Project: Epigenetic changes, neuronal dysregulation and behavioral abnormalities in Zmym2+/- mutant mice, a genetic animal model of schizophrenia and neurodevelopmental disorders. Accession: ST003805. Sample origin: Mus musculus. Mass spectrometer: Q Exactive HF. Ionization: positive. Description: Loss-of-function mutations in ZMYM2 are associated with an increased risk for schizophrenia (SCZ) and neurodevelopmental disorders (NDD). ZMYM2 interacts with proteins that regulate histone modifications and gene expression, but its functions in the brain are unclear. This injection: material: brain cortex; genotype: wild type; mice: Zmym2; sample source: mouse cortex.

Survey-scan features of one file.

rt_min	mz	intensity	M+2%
5.76	186.222	8.0e5	-
5.77	146.980	9.3e5	-
5.78	270.316	1.3e6	-
5.78	269.088	9.2e5	-
5.78	123.056	8.1e5	-
5.78	138.049	3.7e5	-
5.79	299.162	2.9e5	-
5.79	196.170	1.1e6	-
5.80	198.186	1.9e6	-
5.80	124.087	1.4e6	-
5.80	123.056	7.2e5	-
5.81	198.186	1.8e6	-
5.81	166.098	5.3e5	-
5.83	242.284	1.4e6	-
5.83	309.326	1.3e6	-
5.83	196.170	1.0e6	-
5.83	455.421	4.5e5	-
5.83	124.087	1.5e6	-
5.84	368.425	1.6e6	4
5.84	166.098	5.6e5	-
5.84	182.985	4.3e5	-
5.84	198.186	1.9e6	-
5.84	216.086	4.6e5	-
5.84	147.077	2.9e5	-
5.85	146.980	1.2e6	-
5.85	202.071	3.7e5	-
5.85	145.097	3.1e5	-
5.86	136.062	9.1e5	-
5.86	112.051	5.0e5	-
5.86	411.394	4.9e5	-
5.86	330.300	1.1e6	-
5.86	196.170	9.9e5	-
5.86	286.310	6.3e5	-
5.86	216.086	5.1e5	-
5.87	310.310	6.8e5	-
5.87	182.985	4.5e5	-
5.87	281.295	2.6e6	2
5.87	258.108	4.3e5	-
5.88	146.980	1.1e6	-
5.89	196.170	1.0e6	-
5.89	358.368	4.3e5	-
5.89	202.071	5.0e5	-
5.89	330.336	4.1e5	-
5.89	515.442	3.8e5	-
5.89	340.394	3.5e5	-
5.90	198.185	1.9e6	-
5.90	114.066	8.5e5	-
5.90	148.061	5.2e5	-
5.90	118.065	3.6e5	-
5.90	326.305	2.8e5	-
5.90	284.295	1.6e6	-
5.90	158.027	5.3e5	-
5.90	246.095	3.9e5	-
5.91	166.098	6.6e5	-
5.91	796.585	4.8e5	14
5.91	166.073	1.3e6	3
5.91	272.295	5.3e5	-
5.92	224.113	4.8e5	-
5.92	196.170	1.1e6	-
5.93	100.076	2.3e6	-
5.93	124.087	1.7e6	-
5.93	258.279	1.5e6	-
5.93	146.980	1.2e6	-
5.93	290.296	6.6e5	-
5.93	372.243	3.6e5	-
5.94	388.254	4.8e5	31
5.94	139.050	2.8e5	-
5.94	244.264	1.4e6	-
5.94	125.071	9.0e5	-
5.94	312.362	3.1e5	-
5.94	213.114	2.8e5	-
5.94	114.066	9.5e5	-
5.96	100.076	2.4e6	-
5.96	430.389	1.7e6	5
5.96	280.263	1.2e6	-
5.96	200.237	4.4e5	-
5.96	291.070	4.0e5	-
5.96	304.284	3.3e5	-
5.96	144.982	2.9e6	-
5.97	187.225	6.8e5	-
5.97	159.028	3.8e5	-
5.97	244.093	2.3e6	-
5.97	114.066	7.9e5	-
5.97	307.044	4.9e5	-
5.97	244.227	3.7e5	-
5.99	198.185	1.9e6	-
5.99	72.566	4.2e5	-
5.99	141.959	3.3e5	-
5.99	72.567	3.0e5	-
6.00	144.982	2.8e6	-
6.00	182.985	4.6e5	-
6.01	746.570	3.7e5	-
6.01	402.358	2.3e6	6
6.01	284.331	5.2e5	-
6.01	198.185	1.9e6	-
6.01	554.288	3.9e5	-
6.01	72.072	3.0e5	-
6.02	165.114	2.4e6	-
6.02	473.333	4.6e5	-
6.02	156.138	4.0e5	-
6.02	122.097	3.2e5	-
6.02	245.090	3.7e5	-
6.02	72.071	3.6e5	-
6.03	113.054	1.3e6	-
6.04	318.300	5.6e5	-
6.04	509.161	1.1e6	-
6.04	282.049	9.9e5	-
6.04	113.048	4.0e5	-
6.04	266.075	2.0e6	-
6.04	113.054	1.5e6	-
6.04	196.170	1.1e6	-
6.05	125.071	8.7e5	-
6.05	198.185	1.9e6	-
6.05	101.071	2.9e5	-
6.06	272.151	6.4e5	-
6.06	332.316	2.8e5	-
6.07	111.092	7.3e5	-
6.08	188.201	8.4e5	-
6.08	114.067	9.6e5	-
6.09	196.170	1.1e6	-
6.09	198.185	1.8e6	-
6.09	111.092	8.0e5	-
6.09	166.098	6.5e5	-
6.11	124.087	2.8e6	-
6.11	182.985	5.2e5	-
6.11	307.044	3.5e5	11
6.11	101.071	3.4e5	-
6.11	365.105	3.1e5	-
6.11	146.980	1.9e6	-
6.11	123.056	5.7e5	-
6.11	277.089	1.7e6	3
6.11	293.063	4.9e5	7
6.11	291.070	3.6e5	-
6.12	231.135	9.6e5	-
6.12	165.114	2.4e6	-
6.12	198.186	1.9e6	-
6.12	172.206	4.3e5	-
6.13	100.076	2.3e6	-
6.13	156.138	4.6e5	-
6.14	146.980	2.1e6	-
6.14	128.018	7.5e5	-
6.14	251.037	1.7e6	-
6.14	111.092	9.6e5	-
6.14	125.071	8.1e5	-
6.14	123.056	6.6e5	-
6.14	182.191	2.9e5	-
6.15	471.184	8.1e5	-
6.15	128.026	4.5e5	-
6.16	228.098	1.2e6	-
6.16	334.295	7.5e5	-
6.16	455.189	4.4e5	-
6.16	268.104	3.1e5	-
6.17	258.108	3.7e5	-
6.17	203.139	2.9e5	-
6.18	137.046	2.0e6	-
6.18	318.300	5.1e5	-
6.19	80.964	3.0e5	-
6.20	167.049	1.9e6	-
6.20	432.280	3.8e5	-
6.20	252.036	1.4e6	-
6.21	143.049	2.6e6	-
6.21	753.090	5.9e5	-
6.21	759.608	4.7e5	-
6.21	167.049	2.0e6	7
6.21	100.076	2.0e6	-
6.21	688.587	1.7e6	22
6.21	127.019	1.7e6	-
6.21	689.089	6.6e5	-
6.21	697.101	4.4e5	-
6.22	698.099	4.4e5	-
6.22	751.595	3.5e5	-
6.22	143.049	2.7e6	-
6.22	751.095	2.5e6	-
6.22	518.093	8.6e5	-
6.22	129.021	4.8e5	-
6.23	168.044	4.8e5	-
6.23	150.000	2.9e5	-
6.23	466.329	1.9e6	-
6.23	251.030	7.1e5	-
6.23	503.071	4.4e5	-
6.24	530.325	9.9e5	-
6.24	768.121	3.8e5	-
6.24	118.065	3.5e5	-
6.25	128.026	2.2e6	-
6.26	224.113	7.9e5	-
6.26	464.314	2.6e6	-
6.26	148.061	1.5e6	-
6.26	240.109	6.0e5	-
6.27	97.076	3.2e5	-
6.27	111.092	9.8e5	-
6.27	163.978	6.0e5	-
6.27	103.956	5.2e5	-
6.27	86.060	3.3e5	-
6.28	101.071	1.2e6	-
6.28	147.077	8.1e5	-
6.29	100.076	2.3e6	-
6.29	116.107	1.9e6	-
6.29	398.033	1.4e6	-
6.29	163.978	7.9e5	-
6.29	273.018	3.7e5	-
6.29	198.186	1.7e6	-
6.29	111.092	1.1e6	-
6.29	184.074	8.7e5	-
6.29	523.048	8.1e5	-
6.29	284.099	7.1e5	-
6.29	144.175	6.6e5	-
6.30	244.093	2.5e6	7
6.30	570.283	2.1e6	7
6.30	130.050	1.3e6	-
6.30	108.012	1.1e6	4
6.30	147.077	1.0e6	-
6.30	773.077	4.0e5	-
6.30	176.056	3.6e5	-
6.30	792.553	2.8e5	-
6.30	114.067	9.5e5	-
6.30	87.055	4.6e5	-
6.30	152.057	3.9e5	-
6.30	84.044	3.8e5	-
6.31	112.051	3.0e6	-
6.31	204.056	1.7e6	-
6.31	269.088	8.8e5	-
6.31	127.073	4.9e5	-
6.31	156.138	4.8e5	-
6.31	198.097	4.7e5	-
6.32	134.045	6.8e5	-
6.32	265.082	2.8e5	-
6.33	198.038	9.3e5	-
6.33	87.055	5.4e5	-
6.34	114.066	9.2e5	-
6.34	104.071	3.9e5	-
6.35	244.079	1.4e6	-
6.35	194.093	1.0e6	-
6.35	187.079	3.0e5	-
6.35	204.056	2.8e6	1
6.35	116.107	2.3e6	-
6.35	165.114	2.3e6	-
6.35	219.027	1.4e6	7
6.35	198.038	1.4e6	-
6.35	383.116	1.1e6	-
6.35	504.307	7.6e5	-
6.35	221.092	5.9e5	-
6.35	97.076	3.5e5	-
6.37	480.309	3.0e6	-
6.37	159.028	7.8e5	-
6.37	245.074	3.7e5	-
6.37	247.167	2.9e5	-
6.37	291.070	6.6e5	-
6.37	365.105	3.9e5	-
6.37	255.059	3.3e5	-
6.37	159.028	8.4e5	-
6.38	198.185	1.8e6	-
6.38	250.180	3.7e5	-
6.38	74.097	3.6e5	-
6.39	100.076	2.3e6	-
6.39	196.170	1.0e6	-
6.39	125.071	5.3e5	-
6.39	182.985	4.4e5	-
6.39	307.044	3.7e5	-
6.39	266.075	3.1e5	-
6.40	166.098	5.8e5	-
6.40	265.089	3.4e5	-
6.40	118.087	3.1e5	-
6.41	454.293	2.8e6	4
6.41	194.093	1.1e6	-
6.41	114.067	1.1e6	-
6.42	196.170	1.0e6	-
6.43	128.018	6.4e5	-
6.43	125.084	3.7e5	-
6.44	177.102	9.1e5	-
6.44	160.076	2.2e6	-
6.45	125.071	4.8e5	-
6.45	125.084	3.3e5	-
6.45	194.093	1.1e6	-
6.45	159.113	6.0e5	-
6.46	128.018	5.2e5	-
6.46	198.186	1.7e6	-
6.46	123.056	4.9e5	-
6.47	146.981	1.8e6	-
6.47	87.055	7.2e5	-
6.47	97.076	4.2e5	-
6.47	102.055	3.5e5	-
6.48	74.097	3.8e5	-
6.49	130.050	7.9e5	-
6.49	125.071	5.5e5	-
6.49	125.108	3.8e5	-
6.49	102.055	3.4e5	-
6.49	198.186	1.8e6	-
6.49	166.098	4.7e5	-
6.49	125.084	3.4e5	-
6.50	125.091	2.1e6	-
6.50	194.093	1.2e6	2
6.50	87.055	6.9e5	-
6.50	100.076	2.2e6	-
6.50	145.097	4.3e5	-
6.51	111.092	1.5e6	-
6.51	196.170	1.0e6	-
6.51	125.091	2.1e6	-
6.51	130.050	9.9e5	-
6.51	199.108	3.9e5	-
6.52	114.067	7.7e5	-
6.52	97.076	4.7e5	-
6.52	104.071	3.9e5	-
6.53	151.076	3.3e5	-
6.53	125.084	3.1e5	-
6.53	74.097	3.7e5	-
6.55	116.107	2.9e6	-
6.55	125.071	4.0e5	-
6.56	100.076	2.1e6	-
6.57	100.076	1.9e6	-
6.57	184.074	3.2e5	-
6.58	198.186	1.4e6	-
6.58	794.606	3.4e5	-
6.58	97.076	2.9e5	-
6.59	790.574	9.5e5	-
6.59	123.056	3.0e5	-
6.60	114.067	1.2e6	-
6.60	184.074	6.2e5	-
6.61	100.076	1.4e6	-
6.61	331.259	2.8e5	-
6.62	165.114	4.9e5	-
6.62	766.574	6.0e5	-
6.63	115.070	6.7e5	-
6.64	184.074	7.6e5	-
6.64	89.617	4.2e5	-
6.64	86.950	5.3e5	-
6.65	205.097	2.3e6	-
6.65	87.062	4.6e5	-
6.65	188.071	1.0e6	-
6.66	205.097	2.4e6	-
6.66	188.071	1.0e6	-
6.66	796.585	6.7e5	13
6.66	792.590	5.3e5	-
6.66	115.064	4.4e5	-
6.67	87.062	1.4e6	-
6.67	195.640	7.5e5	-
6.67	87.623	4.1e5	-
6.68	86.951	2.8e6	-
6.68	87.063	1.4e6	-
6.68	195.891	3.8e5	-
6.68	87.174	3.5e5	-
6.68	86.951	1.7e6	-
6.68	780.554	1.5e6	-
6.68	115.070	1.3e6	-
6.68	87.622	1.0e6	-
6.68	195.643	5.7e5	-
6.68	448.342	3.2e5	-
6.68	783.606	3.0e5	-
6.69	768.590	1.1e6	10
6.69	136.048	3.3e5	-
6.70	428.373	8.7e5	6
6.70	87.398	8.4e5	-
6.70	744.591	9.2e5	-
6.70	87.174	4.0e5	-
6.71	84.508	1.4e6	-
6.71	100.076	1.2e6	-
6.71	87.622	2.0e6	-
6.71	101.071	1.4e6	-
6.71	87.623	1.2e6	-
6.71	87.398	1.0e6	-
6.71	87.734	9.6e5	-
6.71	87.399	6.4e5	-
6.71	87.735	6.0e5	-
6.71	197.152	5.5e5	-
6.71	87.510	4.7e5	-
6.71	197.155	4.0e5	-
6.71	772.621	3.1e5	-
6.71	87.511	3.0e5	-
6.72	426.358	9.8e5	-
6.72	772.584	4.2e5	-
6.73	774.600	2.4e6	12
6.73	146.093	1.3e6	-
6.73	84.619	2.3e6	-
6.73	760.617	8.2e5	-
6.75	764.595	6.1e5	-
6.77	761.624	8.3e5	-
6.77	84.620	2.4e6	-
6.77	190.144	2.3e6	-
6.77	190.147	1.8e6	-
6.77	190.395	1.1e6	-
6.77	190.398	7.9e5	-
6.77	84.731	8.7e5	-
6.77	761.547	8.2e5	-
6.77	84.284	3.5e5	-
6.78	746.570	1.6e6	-
6.78	84.732	1.0e6	-
6.78	748.611	6.3e5	-
6.78	84.843	3.3e5	-
6.80	748.585	1.0e6	-
6.80	124.087	2.0e6	-
6.80	81.393	6.7e5	-
6.80	81.394	4.8e5	-
6.80	81.729	2.0e6	-
6.80	730.539	3.4e5	-
6.80	90.091	2.9e5	-
6.83	81.729	3.0e6	-
6.83	400.342	1.7e6	-
6.83	735.604	4.6e5	-
6.83	183.640	1.9e6	-
6.83	184.074	1.5e6	-
6.83	174.137	1.4e6	-
